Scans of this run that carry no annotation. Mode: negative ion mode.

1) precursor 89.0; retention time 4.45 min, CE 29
strong (>30%): 88.8
weak (<5%): 74.9

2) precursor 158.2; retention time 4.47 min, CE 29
strong (>30%): 158.1
weak (<5%): 112.8

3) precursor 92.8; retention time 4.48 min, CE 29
strong (>30%): 92.8
weak (<5%): 60.0 73.0 73.9

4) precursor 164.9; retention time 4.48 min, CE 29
strong (>30%): 132.9 135.9 136.9 147.0 148.8 164.9
medium (5-30%): 73.7 92.9 101.0 120.9

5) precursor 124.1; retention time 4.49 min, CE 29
strong (>30%): 61.8 79.6 123.8
medium (5-30%): 59.6 90.9 104.9
weak (<5%): 96.8

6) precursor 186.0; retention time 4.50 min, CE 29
strong (>30%): 123.8 124.8 146.8 147.9 165.8 166.9 167.9
medium (5-30%): 90.9 92.0 92.9

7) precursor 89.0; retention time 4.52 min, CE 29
strong (>30%): 88.8
medium (5-30%): 87.9

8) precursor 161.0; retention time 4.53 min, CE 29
strong (>30%): 116.8 131.0 132.6 160.9
medium (5-30%): 72.9 84.8 88.7 96.9 100.7 112.8

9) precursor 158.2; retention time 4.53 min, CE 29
strong (>30%): 158.1
weak (<5%): 112.9

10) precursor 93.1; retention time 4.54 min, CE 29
strong (>30%): 92.8
medium (5-30%): 91.9

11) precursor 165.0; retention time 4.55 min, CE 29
strong (>30%): 133.0 136.0 136.8 147.0 148.9 164.9
medium (5-30%): 73.9 92.9 100.8 120.8

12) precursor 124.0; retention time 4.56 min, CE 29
strong (>30%): 61.7 79.6 123.8
medium (5-30%): 59.8 90.8 105.0
weak (<5%): 78.0 91.7

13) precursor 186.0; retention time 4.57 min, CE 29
strong (>30%): 123.7 146.8 148.0 165.8 166.8 167.9
medium (5-30%): 91.9 92.7 122.9 124.9

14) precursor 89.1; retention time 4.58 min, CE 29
strong (>30%): 88.8
medium (5-30%): 87.9

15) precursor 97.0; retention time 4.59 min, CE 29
strong (>30%): 96.6
weak (<5%): 52.7

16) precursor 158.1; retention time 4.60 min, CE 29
strong (>30%): 158.0
weak (<5%): 112.9 138.9

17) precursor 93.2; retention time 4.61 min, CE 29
strong (>30%): 92.8
weak (<5%): 73.9

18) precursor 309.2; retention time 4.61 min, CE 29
strong (>30%): 291.2
medium (5-30%): 171.0

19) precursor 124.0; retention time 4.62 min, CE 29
strong (>30%): 61.6 123.8
medium (5-30%): 59.8 78.9 79.7 90.7 96.8 104.9
weak (<5%): 81.0 91.9

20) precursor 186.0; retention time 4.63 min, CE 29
strong (>30%): 123.7 146.9 148.0 165.9 166.8 168.0
medium (5-30%): 91.8 92.9 124.9 140.9

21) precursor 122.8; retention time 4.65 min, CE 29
strong (>30%): 122.8
weak (<5%): 58.7 59.8 77.8 90.6 103.9 104.9 108.1

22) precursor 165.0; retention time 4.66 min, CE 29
strong (>30%): 73.7 101.9 132.9 136.1 136.8 146.9 148.8 164.9
medium (5-30%): 93.0 100.7

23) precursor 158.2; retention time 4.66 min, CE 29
strong (>30%): 158.1
weak (<5%): 113.0 114.9 128.9

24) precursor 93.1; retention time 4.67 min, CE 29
strong (>30%): 92.7

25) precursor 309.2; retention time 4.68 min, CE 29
strong (>30%): 291.2
medium (5-30%): 211.1

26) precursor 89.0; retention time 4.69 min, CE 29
strong (>30%): 88.8
weak (<5%): 70.9

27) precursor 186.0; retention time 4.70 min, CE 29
strong (>30%): 123.9 125.0 147.1 148.0 165.9 167.0 168.0
medium (5-30%): 90.9 91.7 141.0

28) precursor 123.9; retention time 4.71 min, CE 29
strong (>30%): 61.8 79.7 123.7
medium (5-30%): 59.8 90.9 104.9
weak (<5%): 91.9 96.9 107.9

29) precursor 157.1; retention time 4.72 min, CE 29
strong (>30%): 157.0
weak (<5%): 112.9 139.1

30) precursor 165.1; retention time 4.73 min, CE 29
strong (>30%): 120.8 133.0 136.9 146.9 148.8 164.9
medium (5-30%): 73.8 100.7 134.0 135.9

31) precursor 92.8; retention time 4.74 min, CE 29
strong (>30%): 92.7
weak (<5%): 89.9

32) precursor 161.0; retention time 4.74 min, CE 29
strong (>30%): 116.9 130.7 132.6
medium (5-30%): 88.9 96.8 100.9 112.8 116.1 143.0 161.0

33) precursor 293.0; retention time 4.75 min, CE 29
strong (>30%): 221.1 235.9

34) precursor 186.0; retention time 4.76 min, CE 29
strong (>30%): 123.9 147.0 148.0 165.9 167.0 168.0
medium (5-30%): 91.8 121.8 125.0 140.9

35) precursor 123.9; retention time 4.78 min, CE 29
strong (>30%): 61.8 79.8 123.8
medium (5-30%): 59.8 79.1 90.8 96.9 105.0
weak (<5%): 104.0

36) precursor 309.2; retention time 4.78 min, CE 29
strong (>30%): 291.2
medium (5-30%): 227.1 292.2
weak (<5%): 209.2

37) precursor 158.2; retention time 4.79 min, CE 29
strong (>30%): 158.1
weak (<5%): 112.9 114.8 138.9

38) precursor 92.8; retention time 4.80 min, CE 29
strong (>30%): 92.8
weak (<5%): 72.9

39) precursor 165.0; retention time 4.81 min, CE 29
strong (>30%): 132.9 136.9 146.9 148.9 164.9
medium (5-30%): 74.7 92.9 100.8 101.8 121.0

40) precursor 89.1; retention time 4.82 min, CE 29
strong (>30%): 88.8
weak (<5%): 74.9

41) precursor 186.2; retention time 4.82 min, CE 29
strong (>30%): 91.7 123.8 125.0 146.9 148.0 165.9 167.0 167.9
medium (5-30%): 92.8 140.9

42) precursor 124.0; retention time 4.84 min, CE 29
strong (>30%): 61.7 79.8 123.8
medium (5-30%): 58.9 59.8 79.2 90.8 104.9
weak (<5%): 96.9

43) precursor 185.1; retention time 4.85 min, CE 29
strong (>30%): 140.9 146.9 165.9 166.9 185.1
medium (5-30%): 90.8 91.8 124.9 139.9 145.9

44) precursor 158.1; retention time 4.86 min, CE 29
strong (>30%): 158.1
weak (<5%): 113.0 129.0

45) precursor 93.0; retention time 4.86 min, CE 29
strong (>30%): 92.8
weak (<5%): 72.1

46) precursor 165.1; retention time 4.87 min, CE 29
strong (>30%): 92.9 101.9 132.9 136.9 146.9 148.6
medium (5-30%): 100.9 134.0 136.0 165.0

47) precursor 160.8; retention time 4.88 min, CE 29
strong (>30%): 112.8 116.9 130.9 132.8 161.1
medium (5-30%): 72.9 88.7 100.7 116.2 142.9

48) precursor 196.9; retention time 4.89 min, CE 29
strong (>30%): 153.0 179.0
weak (<5%): 180.9

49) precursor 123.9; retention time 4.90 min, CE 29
strong (>30%): 61.7 79.5 123.8
medium (5-30%): 59.5 90.8 104.7
weak (<5%): 96.8 104.0 106.1

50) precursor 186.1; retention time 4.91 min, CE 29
strong (>30%): 147.1 147.9 166.0 167.0 167.9
medium (5-30%): 90.8 91.8 123.9 125.0 141.0

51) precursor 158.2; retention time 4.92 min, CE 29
strong (>30%): 158.1
weak (<5%): 112.9 114.0 114.9 128.9 139.1

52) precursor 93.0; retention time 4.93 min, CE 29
strong (>30%): 92.7
medium (5-30%): 92.0

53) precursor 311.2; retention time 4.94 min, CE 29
strong (>30%): 193.1 293.1
medium (5-30%): 171.0 211.1 292.1 294.2
weak (<5%): 139.0 194.1 209.1 249.2

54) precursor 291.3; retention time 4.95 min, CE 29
strong (>30%): 160.9
medium (5-30%): 100.8 112.9 158.8
weak (<5%): 96.7 98.8 142.9

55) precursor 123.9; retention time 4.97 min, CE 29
strong (>30%): 61.7 123.8
medium (5-30%): 59.8 79.6 90.7 104.6
weak (<5%): 80.9 96.9

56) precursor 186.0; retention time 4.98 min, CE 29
strong (>30%): 124.0 147.0 147.9 166.0 167.0 168.0
medium (5-30%): 90.8 91.7 92.9 124.9

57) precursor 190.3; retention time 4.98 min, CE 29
strong (>30%): 190.1
medium (5-30%): 189.1

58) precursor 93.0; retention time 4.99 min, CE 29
strong (>30%): 92.8
weak (<5%): 74.0

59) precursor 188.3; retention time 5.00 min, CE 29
strong (>30%): 188.2
medium (5-30%): 125.0
weak (<5%): 141.1 143.8 145.0 159.1 162.9 168.5 169.3 170.1

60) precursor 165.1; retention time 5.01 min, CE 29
strong (>30%): 92.8 101.9 132.8 136.9 146.9 148.9 165.0
medium (5-30%): 100.8 120.8 133.9

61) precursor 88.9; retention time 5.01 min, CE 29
strong (>30%): 88.8
medium (5-30%): 87.8

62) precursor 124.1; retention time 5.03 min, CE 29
strong (>30%): 123.8
medium (5-30%): 59.7 61.6 79.6 90.8 96.9 104.7
weak (<5%): 91.9 94.9 105.8

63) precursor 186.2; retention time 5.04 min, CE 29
strong (>30%): 123.9 124.8 146.9 147.9 166.9 167.9
medium (5-30%): 91.0 91.8 92.8 165.9

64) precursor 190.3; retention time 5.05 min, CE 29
strong (>30%): 190.1
weak (<5%): 163.0 173.0 176.0

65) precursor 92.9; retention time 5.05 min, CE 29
strong (>30%): 92.8
weak (<5%): 60.9 74.0

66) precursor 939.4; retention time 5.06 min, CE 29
strong (>30%): 555.2 556.5 557.6 659.3 796.2 893.3 894.2 907.7 908.5 909.3

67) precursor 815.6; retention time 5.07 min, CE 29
strong (>30%): 537.3 559.3
medium (5-30%): 538.4 560.4
weak (<5%): 555.2

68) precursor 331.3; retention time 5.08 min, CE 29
strong (>30%): 313.3
medium (5-30%): 314.3 331.3

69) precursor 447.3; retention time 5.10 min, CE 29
strong (>30%): 447.3
medium (5-30%): 148.9 347.1 417.1 418.2
weak (<5%): 158.9 241.0 267.1 313.5 348.1

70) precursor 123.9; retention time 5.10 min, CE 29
strong (>30%): 61.7 123.8
medium (5-30%): 59.8 79.6 90.8 96.8 104.8
weak (<5%): 81.0 108.0 109.0

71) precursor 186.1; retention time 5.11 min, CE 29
strong (>30%): 123.9 125.0 147.0 148.0 166.0 166.9 168.1
medium (5-30%): 91.8 92.8 146.0

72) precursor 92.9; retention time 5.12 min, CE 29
strong (>30%): 92.7
medium (5-30%): 91.8

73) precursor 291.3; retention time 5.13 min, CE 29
strong (>30%): 185.0 273.1
medium (5-30%): 124.9 171.0 186.2 197.0 209.2 247.1 274.2 289.1

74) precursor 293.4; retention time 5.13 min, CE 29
strong (>30%): 275.1
medium (5-30%): 171.0 185.0 276.2
weak (<5%): 197.1 236.2

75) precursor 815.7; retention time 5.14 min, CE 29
strong (>30%): 537.3 559.3
medium (5-30%): 538.4 560.3
weak (<5%): 555.5

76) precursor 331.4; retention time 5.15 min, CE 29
strong (>30%): 313.2
medium (5-30%): 314.2 331.2

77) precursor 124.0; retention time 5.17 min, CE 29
strong (>30%): 123.9
medium (5-30%): 59.7 61.8 79.7 90.8 104.8
weak (<5%): 96.9 103.9

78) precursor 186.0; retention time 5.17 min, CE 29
strong (>30%): 123.9 146.9 148.0 166.0 166.9 168.0
medium (5-30%): 90.7 91.8 92.8 124.9

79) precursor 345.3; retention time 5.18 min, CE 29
strong (>30%): 313.2 331.2
medium (5-30%): 314.3 332.3
weak (<5%): 327.3

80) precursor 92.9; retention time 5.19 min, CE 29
strong (>30%): 92.9
weak (<5%): 72.9

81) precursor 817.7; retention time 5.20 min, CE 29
strong (>30%): 537.4 538.3 559.3 560.4 561.3
medium (5-30%): 539.4 562.4 815.9
weak (<5%): 540.3 555.4

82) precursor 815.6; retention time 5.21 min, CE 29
strong (>30%): 537.4 559.4
medium (5-30%): 538.4 560.4
weak (<5%): 555.6

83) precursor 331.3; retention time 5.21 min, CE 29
strong (>30%): 313.2
medium (5-30%): 314.3 331.3

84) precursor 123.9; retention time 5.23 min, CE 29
strong (>30%): 123.9
medium (5-30%): 59.7 61.8 79.6 90.7 105.0
weak (<5%): 79.0 96.9 106.0 108.0

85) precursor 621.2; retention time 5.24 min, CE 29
strong (>30%): 537.0
medium (5-30%): 551.1 561.1 579.2
weak (<5%): 453.1 477.2 519.2 533.1

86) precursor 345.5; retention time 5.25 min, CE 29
strong (>30%): 313.3
medium (5-30%): 314.2 331.4 332.3
weak (<5%): 327.3

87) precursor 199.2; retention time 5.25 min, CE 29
strong (>30%): 199.1
weak (<5%): 180.9 183.0

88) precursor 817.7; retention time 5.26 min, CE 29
strong (>30%): 537.3 538.3 559.3 560.3 561.3
medium (5-30%): 539.4 562.4
weak (<5%): 540.3 556.4

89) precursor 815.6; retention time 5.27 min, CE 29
strong (>30%): 537.3 559.3
medium (5-30%): 538.4 560.4
weak (<5%): 555.4

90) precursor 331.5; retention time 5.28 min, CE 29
strong (>30%): 313.3
medium (5-30%): 314.4 331.3

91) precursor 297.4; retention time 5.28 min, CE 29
strong (>30%): 155.0 279.2 297.1
medium (5-30%): 157.0 171.0 182.9 183.9 198.0 253.2 280.2

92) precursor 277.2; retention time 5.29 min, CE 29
strong (>30%): 233.1
medium (5-30%): 234.0
weak (<5%): 192.1

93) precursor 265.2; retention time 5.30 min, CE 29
strong (>30%): 96.7
weak (<5%): 265.1

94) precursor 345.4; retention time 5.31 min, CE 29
strong (>30%): 313.2
medium (5-30%): 314.2 331.4 332.4
weak (<5%): 327.3

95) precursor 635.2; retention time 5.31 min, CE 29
strong (>30%): 551.0
medium (5-30%): 593.1
weak (<5%): 467.1 491.3 533.1 575.0

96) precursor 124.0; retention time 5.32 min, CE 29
strong (>30%): 123.8
medium (5-30%): 90.8
weak (<5%): 61.8 79.0 80.9

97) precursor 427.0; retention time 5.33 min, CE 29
strong (>30%): 213.1

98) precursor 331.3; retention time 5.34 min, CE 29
strong (>30%): 313.4
medium (5-30%): 314.3 331.3

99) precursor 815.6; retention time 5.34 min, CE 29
strong (>30%): 537.3 559.3
medium (5-30%): 538.4 560.3

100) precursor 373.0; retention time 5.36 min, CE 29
strong (>30%): 311.3
medium (5-30%): 341.3
weak (<5%): 354.4 355.3 359.3

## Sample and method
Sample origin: Nicotiana tabacum
Preparation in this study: Lyophilized leaf (6 mg) extracted in methanol with recovery standards on a MicroLab STAR system; split for LC and GC. LC-MS on Thermo LTQ in positive and negative ion modes.
Method: LC-MS negative ion mode, Thermo LTQ
Strain: White Burley
Material: leaf
Project: M-CMV infected Nicotiana tabacum
